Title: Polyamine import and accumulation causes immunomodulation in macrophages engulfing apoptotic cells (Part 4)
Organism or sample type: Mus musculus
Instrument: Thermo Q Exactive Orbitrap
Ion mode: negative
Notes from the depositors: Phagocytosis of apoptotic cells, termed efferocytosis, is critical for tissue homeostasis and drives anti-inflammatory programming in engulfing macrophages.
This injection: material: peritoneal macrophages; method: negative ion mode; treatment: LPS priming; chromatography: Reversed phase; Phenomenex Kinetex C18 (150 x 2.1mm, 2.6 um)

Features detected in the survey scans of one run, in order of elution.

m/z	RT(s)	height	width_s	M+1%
129.004	23	5.2e3	17	-
158.089	23	5.0e3	5	-
152.082	23	4.6e3	8	-
174.933	23	5.8e3	3	-
123.030	23	5.3e3	8	-
235.170	24	5.8e3	4	-
173.117	24	5.8e3	10	-
97.011	24	5.1e3	3	-
138.889	25	7.3e3	18	-
101.042	25	5.7e3	6	-
94.924	25	4.9e3	6	-
176.034	25	4.3e3	5	-
96.976	25	2.3e4	5	-
212.910	25	7.8e3	27	-
200.910	25	6.5e3	13	-
176.045	25	4.8e3	3	-
90.970	25	4.7e3	4	-
118.028	26	6.3e3	9	-
186.076	26	5.3e3	5	-
173.056	26	4.5e3	5	-
220.913	26	5.5e3	5	-
90.026	27	7.2e3	4	-
78.984	27	6.1e3	17	-
170.045	27	5.1e3	3	-
145.069	27	4.9e3	4	-
96.976	28	1.9e4	3	-
164.963	28	7.5e3	21	-
129.074	28	5.8e3	5	-
220.965	28	6.7e3	11	-
116.985	28	6.4e3	23	-
154.995	28	5.8e3	9	-
115.029	28	4.6e3	3	-
142.012	29	6.9e3	5	-
124.998	29	5.2e3	3	-
106.048	29	5.1e3	8	-
141.010	29	5.8e3	4	-
373.979	30	4.8e4	2	-
360.971	30	3.4e4	3	-
216.853	30	2.4e4	23	-
138.018	30	1.6e4	6	-
365.987	30	8.4e4	2	-
464.973	30	5.4e4	2	-
118.941	30	3.2e4	3	-
299.008	30	3.1e4	2	-
380.998	30	1.8e4	2	-
503.035	31	1.3e5	1	44
695.013	31	1.3e5	1	41
354.993	31	8.7e4	4	-
512.021	31	7.6e4	1	-
513.019	31	6.8e4	1	-
356.992	31	6.6e4	4	-
340.021	31	5.8e4	1	-
188.971	31	5.3e4	2	-
699.021	31	4.5e4	2	-
338.016	31	4.3e4	3	-
304.000	31	4.1e4	4	-
428.955	31	3.0e4	2	-
700.007	31	2.3e4	2	-
160.976	31	2.2e4	13	-
292.000	31	1.8e4	1	-
466.962	31	1.3e5	2	-
302.005	31	1.2e5	3	-
258.015	31	1.1e5	3	-
341.999	31	8.8e4	5	-
441.983	31	6.5e4	1	-
391.008	31	6.3e4	2	-
290.005	31	5.7e4	3	-
468.957	31	4.7e4	2	-
260.011	31	4.3e4	4	-
361.020	31	3.0e4	2	-
329.532	32	1.3e5	2	-
378.520	32	1.2e5	3	26
552.023	32	9.6e4	2	42
494.048	32	8.6e4	2	-
202.987	32	8.4e4	3	-
681.049	32	4.1e4	3	-
448.973	32	4.1e4	6	-
183.995	32	4.0e4	3	-
176.992	32	3.4e4	4	-
606.073	32	3.4e4	4	-
240.943	32	3.4e4	1	-
464.953	32	3.4e4	3	-
118.950	32	3.2e4	2	-
387.004	32	2.5e4	3	-
558.064	32	2.1e4	2	-
430.999	32	7.6e4	3	-
254.958	32	4.6e4	1	-
345.024	32	3.4e4	2	-
450.973	32	3.1e4	1	-
580.903	32	2.8e4	3	-
335.047	32	2.7e4	3	-
775.017	32	1.3e5	2	33
543.037	32	1.1e5	3	-
313.052	32	1.0e5	4	-
259.022	32	9.7e4	6	-
742.919	32	6.7e4	4	-
539.948	32	5.7e4	5	-
299.019	32	4.8e4	4	-
818.913	32	4.5e4	4	-
183.516	32	4.0e4	3	-
244.001	32	3.6e4	3	-
331.055	32	3.5e4	1	-
877.002	32	3.3e4	2	-
211.987	32	3.3e4	4	-
543.538	32	3.0e4	2	-
169.491	32	3.0e4	3	-
892.965	32	2.6e4	2	-
169.976	32	2.5e4	3	-
82.258	32	2.0e4	3	-
445.980	33	1.5e5	4	-
644.943	33	1.3e5	4	-
387.044	33	8.8e4	4	-
302.533	33	7.5e4	3	-
447.977	33	6.6e4	5	-
592.025	33	6.4e4	2	-
779.027	33	5.9e4	2	-
386.989	33	4.8e4	1	-
143.081	33	4.3e4	3	-
778.853	33	4.3e4	3	-
327.014	33	4.2e4	3	-
528.976	33	3.3e4	2	-
157.020	33	3.0e4	4	-
436.965	33	2.4e4	2	-
284.032	33	1.3e5	4	-
168.005	33	1.2e5	4	-
98.965	33	1.1e5	3	-
134.949	33	9.4e4	1	-
856.860	33	8.4e4	3	-
330.860	33	7.9e4	1	-
494.968	33	6.4e4	2	-
402.994	33	6.1e4	5	-
378.938	33	5.0e4	2	-
273.072	33	4.4e4	3	-
152.985	33	4.2e4	2	-
365.006	33	4.1e4	3	-
427.508	33	3.9e4	3	-
411.029	33	3.6e4	3	-
210.028	33	3.3e4	5	-
402.953	33	3.1e4	1	-
172.008	33	3.0e4	1	-
98.954	33	1.5e5	3	-
476.915	33	1.4e5	2	-
130.050	33	1.2e5	5	-
174.828	33	1.1e5	3	-
543.957	33	1.0e5	5	-
148.862	33	1.0e5	2	-
216.919	33	9.1e4	3	-
160.024	33	8.7e4	4	-
758.884	33	8.1e4	2	-
776.856	33	6.8e4	3	-
280.962	33	6.5e4	2	-
678.879	33	5.6e4	4	-
145.539	33	4.8e4	3	-
72.771	33	4.4e4	3	-
330.094	33	4.3e4	4	-
187.071	33	3.9e4	2	-
175.023	33	3.8e4	3	-
247.093	33	3.6e4	2	-
154.917	33	3.5e4	1	-
680.876	33	3.0e4	2	-
140.001	33	2.4e4	4	-
245.077	34	1.3e5	3	-
112.936	34	1.2e5	2	-
660.907	34	1.2e5	2	-
111.007	34	9.9e4	5	-
210.863	34	9.3e4	3	-
123.042	34	8.4e4	3	-
329.950	34	7.4e4	2	-
388.829	34	5.8e4	5	-
178.944	34	5.3e4	5	-
138.969	34	5.2e4	3	-
188.859	34	3.8e4	4	-
144.029	34	3.6e4	2	-
306.844	34	3.6e4	1	-
157.988	34	3.2e4	2	-
368.844	34	7.7e4	4	-
427.926	34	6.9e4	3	-
115.002	34	6.6e4	7	-
641.933	34	5.5e4	5	-
442.017	34	5.2e4	4	-
304.846	34	5.1e4	3	-
163.024	34	4.9e4	5	-
144.968	34	4.7e4	4	-
874.832	34	4.3e4	3	-
858.700	34	4.1e4	2	-
168.040	34	4.1e4	4	-
525.903	34	4.0e4	3	-
196.932	34	3.7e4	2	-
548.805	34	9.2e4	4	-
537.814	34	4.3e4	2	-
176.825	34	3.7e4	2	-
328.826	34	3.6e4	2	-
642.929	35	7.6e4	4	-
312.860	35	7.0e4	4	-
477.835	35	4.6e4	2	-
544.951	35	1.4e5	5	-
229.011	35	1.2e5	5	-
820.754	35	8.4e4	3	-
130.956	35	8.1e4	7	-
842.735	35	7.7e4	3	-
